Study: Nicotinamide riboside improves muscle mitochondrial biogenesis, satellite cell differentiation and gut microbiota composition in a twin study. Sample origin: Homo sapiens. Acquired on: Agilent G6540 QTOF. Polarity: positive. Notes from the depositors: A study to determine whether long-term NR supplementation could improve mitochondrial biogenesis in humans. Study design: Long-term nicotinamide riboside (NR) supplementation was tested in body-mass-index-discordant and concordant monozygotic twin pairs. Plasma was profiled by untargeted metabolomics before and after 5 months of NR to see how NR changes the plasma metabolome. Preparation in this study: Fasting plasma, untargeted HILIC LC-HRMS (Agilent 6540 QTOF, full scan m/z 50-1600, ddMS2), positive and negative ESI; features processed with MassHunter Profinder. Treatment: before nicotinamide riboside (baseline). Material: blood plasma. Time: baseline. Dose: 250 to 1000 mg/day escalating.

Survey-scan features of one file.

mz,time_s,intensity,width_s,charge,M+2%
184.145,547,4.1e2,6,-,-
166.123,547,4.1e2,10,-,-
226.179,548,5.8e2,4,-,-
272.231,548,4.7e2,6,-,-
143.118,549,5.7e2,12,-,-
377.325,549,4.3e2,7,-,-
276.196,550,9.9e2,24,-,-
413.268,550,4.2e2,14,-,-
251.185,550,4.2e2,9,-,-
193.142,551,9.0e2,8,-,-
84.960,551,6.4e2,6,-,-
195.185,551,5.5e2,11,-,-
340.349,551,5.4e2,5,-,-
393.294,551,4.2e2,5,-,-
556.435,551,4.2e2,5,-,-
540.449,552,5.4e2,11,-,-
239.081,552,4.8e2,24,-,-
129.102,552,7.3e2,22,-,-
235.002,552,6.0e2,5,-,-
203.066,553,5.0e2,2,-,-
708.505,553,4.6e2,19,-,-
340.352,554,4.2e2,9,-,-
369.383,554,4.3e2,20,-,-
275.934,554,4.0e2,13,-,-
212.146,555,5.7e2,7,-,-
272.235,555,3.9e2,9,-,-
284.294,556,5.7e2,30,-,-
214.253,556,4.2e2,6,-,-
193.930,556,4.1e2,10,-,-
428.340,557,5.2e2,2,-,-
364.341,557,4.8e2,12,-,-
312.364,558,5.8e2,15,-,-
235.092,558,5.3e2,15,-,-
393.289,558,3.9e2,7,-,-
570.463,558,4.8e2,5,-,-
234.999,559,6.2e2,10,-,-
172.956,559,4.7e2,39,-,-
312.359,559,4.4e2,10,-,-
308.293,559,3.9e2,10,-,-
325.201,560,5.4e2,11,-,-
